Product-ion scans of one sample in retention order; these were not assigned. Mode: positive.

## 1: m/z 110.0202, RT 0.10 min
69.934 , 17 | 70.942 , 4 | 72.938 , 6 | 77.999 , 13 | 87.004 , 100 | 88.005 , 5 | 90.948 , 4 | 96.010 , 8 | 100.024 , 3 | 105.003 , 4

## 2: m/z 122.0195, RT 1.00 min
55.935 , 1 | 60.987 , 2 | 62.930 , 3 | 71.930 , 1 | 72.938 , 12 | 78.997 , 4 | 79.054 , 1 | 80.050 , 1 | 80.931 , 1 | 80.945 , 2 | 84.960 , 3 | 90.948 , 4 | 95.049 , 1 | 97.008 , 19 | 99.003 , 4 | 99.948 , 1 | 104.009 , 4 | 113.964 , 2 | 116.966 , 4 | 120.024 , 1 | 122.019 , 100

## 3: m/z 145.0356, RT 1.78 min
84.960 , 15 | 97.008 , 6 | 102.970 , 3 | 104.009 , 4 | 121.967 , 11 | 122.019 , 100 | 126.956 , 5

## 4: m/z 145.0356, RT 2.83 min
84.960 , 11 | 97.008 , 5 | 121.966 , 15 | 122.019 , 100

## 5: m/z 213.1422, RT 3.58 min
85.978 , 2 | 107.900 , 2 | 129.048 , 23 | 131.027 , 4 | 145.043 , 36 | 149.939 , 3 | 179.100 , 8 | 195.131 , 23 | 197.111 , 11 | 213.142 , 100

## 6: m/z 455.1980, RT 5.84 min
199.150 , 2 | 365.116 , 9 | 382.144 , 15 | 383.148 , 2 | 438.174 , 7 | 450.335 , 3 | 455.199 , 100

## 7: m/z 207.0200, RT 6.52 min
84.960 , 8 | 115.964 , 100 | 116.972 , 4 | 133.975 , 30 | 165.992 , 8 | 184.002 , 13

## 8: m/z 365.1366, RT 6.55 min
91.054 , 5 | 110.105 , 4 | 211.759 , 4 | 238.251 , 4 | 297.165 , 4 | 330.317 , 22 | 365.136 , 100

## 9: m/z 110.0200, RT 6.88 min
72.938 , 5 | 77.999 , 19 | 87.004 , 100 | 88.004 , 41 | 96.009 , 8 | 97.010 , 17

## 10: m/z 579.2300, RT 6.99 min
187.917 , 9 | 194.938 , 5 | 203.912 , 5 | 205.929 , 8 | 212.949 , 9 | 214.897 , 6 | 226.940 , 7 | 227.937 , 23 | 239.937 , 18 | 253.160 , 4 | 256.939 , 100 | 273.197 , 4 | 283.963 , 27 | 294.954 , 21 | 312.965 , 35 | 312.998 , 5

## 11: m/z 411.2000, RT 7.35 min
131.001 , 23 | 140.985 , 21 | 143.001 , 19 | 145.016 , 15 | 153.022 , 22 | 157.016 , 42 | 167.037 , 32 | 170.995 , 17 | 171.032 , 26 | 181.052 , 37 | 185.011 , 37 | 189.006 , 39 | 195.068 , 28 | 199.027 , 20 | 201.006 , 26 | 203.022 , 22 | 215.021 , 50 | 223.100 , 16 | 229.001 , 28 | 229.037 , 40 | 231.017 , 17 | 243.016 , 40 | 243.054 , 15 | 257.032 , 41 | 336.171 , 53 | 337.169 , 23 | 383.211 , 18 | 411.204 , 100

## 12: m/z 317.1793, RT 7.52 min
56.966 , 5 | 64.092 , 4 | 136.076 , 19 | 253.861 , 5 | 317.179 , 100

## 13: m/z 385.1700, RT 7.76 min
131.001 , 7 | 140.985 , 28 | 143.001 , 25 | 157.017 , 17 | 167.001 , 6 | 170.996 , 21 | 174.990 , 31 | 177.022 , 6 | 179.001 , 7 | 182.996 , 6 | 184.074 , 20 | 185.012 , 23 | 186.990 , 8 | 189.006 , 100 | 191.001 , 16 | 203.021 , 16 | 205.015 , 14 | 209.012 , 10 | 211.028 , 27 | 213.007 , 8 | 215.022 , 19 | 217.017 , 7 | 217.054 , 6 | 223.028 , 21 | 237.044 , 10 | 249.043 , 6 | 271.100 , 8 | 385.168 , 78

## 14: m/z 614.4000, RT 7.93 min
55.935 , 18 | 71.930 , 6 | 72.938 , 12 | 90.948 , 6 | 108.958 , 4 | 131.987 , 4 | 151.978 , 4 | 263.074 , 4 | 275.074 , 18 | 277.090 , 16 | 278.097 , 7 | 332.141 , 10 | 334.159 , 100 | 335.165 , 17 | 404.795 , 4

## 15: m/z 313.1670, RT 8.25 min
116.985 , 45 | 131.001 , 45 | 134.995 , 6 | 143.000 , 30 | 145.016 , 29 | 153.021 , 13 | 155.037 , 5 | 156.980 , 6 | 157.016 , 21 | 158.996 , 26 | 159.032 , 5 | 163.027 , 4 | 167.038 , 15 | 170.996 , 14 | 173.011 , 36 | 174.990 , 100 | 177.006 , 42 | 181.053 , 12 | 185.011 , 22 | 187.027 , 13 | 189.006 , 89 | 191.022 , 11 | 195.069 , 9 | 199.027 , 15 | 203.021 , 22 | 209.085 , 10 | 217.038 , 6 | 218.870 , 10

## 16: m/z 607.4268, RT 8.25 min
55.935 , 100 | 69.070 , 6 | 71.930 , 40 | 72.938 , 75 | 89.940 , 11 | 90.948 , 98 | 105.935 , 13 | 107.950 , 11 | 108.958 , 11 | 113.976 , 39 | 116.963 , 8 | 125.961 , 7 | 128.963 , 30 | 129.971 , 13 | 131.987 , 15 | 136.953 , 7 | 146.975 , 9 | 147.983 , 11 | 149.960 , 6 | 151.977 , 30 | 308.140 , 9 | 309.149 , 7 | 329.179 , 41 | 342.150 , 34 | 517.767 , 7

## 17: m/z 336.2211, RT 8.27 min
56.965 , 4 | 74.106 , 3 | 87.082 , 4 | 91.892 , 4 | 95.086 , 7 | 218.868 , 19 | 295.195 , 7 | 313.205 , 100 | 314.209 , 5 | 331.217 , 36

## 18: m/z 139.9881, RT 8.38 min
57.935 , 16 | 74.097 , 11 | 98.961 , 8 | 116.972 , 100 | 139.988 , 4

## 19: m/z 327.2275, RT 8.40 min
70.104 , 4 | 263.892 , 10 | 285.298 , 10 | 327.227 , 100

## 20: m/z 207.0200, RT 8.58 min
115.964 , 100 | 116.973 , 4 | 133.975 , 26 | 156.991 , 3 | 165.991 , 7 | 184.002 , 12

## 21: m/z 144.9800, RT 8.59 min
62.930 , 16 | 103.956 , 12 | 121.966 , 100 | 144.982 , 3

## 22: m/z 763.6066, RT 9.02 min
74.914 , 6 | 86.096 , 7 | 93.090 , 5 | 107.843 , 6 | 148.827 , 6 | 166.946 , 7 | 184.074 , 100 | 393.297 , 85 | 394.300 , 26 | 401.380 , 7 | 609.690 , 7

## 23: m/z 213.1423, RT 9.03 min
54.016 , 3 | 88.076 , 5 | 90.903 , 5 | 97.101 , 4 | 121.957 , 25 | 129.048 , 19 | 130.933 , 5 | 131.028 , 4 | 131.930 , 52 | 145.043 , 29 | 148.943 , 5 | 149.941 , 95 | 166.148 , 4 | 179.099 , 4 | 187.947 , 4 | 188.863 , 4 | 195.131 , 19 | 197.111 , 7 | 208.885 , 6 | 213.142 , 100

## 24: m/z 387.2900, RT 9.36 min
69.934 , 3 | 207.151 , 3 | 221.257 , 3 | 232.113 , 24 | 233.114 , 4 | 246.128 , 25 | 260.144 , 100 | 261.150 , 17 | 274.160 , 27 | 288.176 , 23 | 302.189 , 23 | 316.206 , 14 | 330.223 , 14 | 339.399 , 3 | 344.240 , 15 | 358.254 , 14 | 387.293 , 40

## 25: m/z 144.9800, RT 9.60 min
62.930 , 18 | 103.956 , 12 | 121.966 , 100

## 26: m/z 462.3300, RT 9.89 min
239.081 , 3 | 251.082 , 28 | 264.090 , 4 | 350.201 , 3 | 351.209 , 7 | 363.207 , 100 | 364.210 , 11 | 462.325 , 27

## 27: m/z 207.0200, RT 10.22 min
115.964 , 100 | 116.973 , 4 | 133.975 , 36 | 165.992 , 5 | 184.002 , 18

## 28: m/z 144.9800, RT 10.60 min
62.929 , 18 | 103.956 , 13 | 121.966 , 100 | 144.982 , 3

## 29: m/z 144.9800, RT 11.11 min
62.930 , 18 | 103.956 , 11 | 121.966 , 100 | 144.982 , 4

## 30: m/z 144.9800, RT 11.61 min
62.930 , 17 | 103.956 , 10 | 121.966 , 100 | 144.982 , 4

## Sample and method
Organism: Mus musculus
Mass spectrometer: Q Exactive
Material: uterus
Method: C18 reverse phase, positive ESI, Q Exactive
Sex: female
Extract: methanol-water (1:1)
Project: ABX 3D Mouse Plates 17-21
Accession: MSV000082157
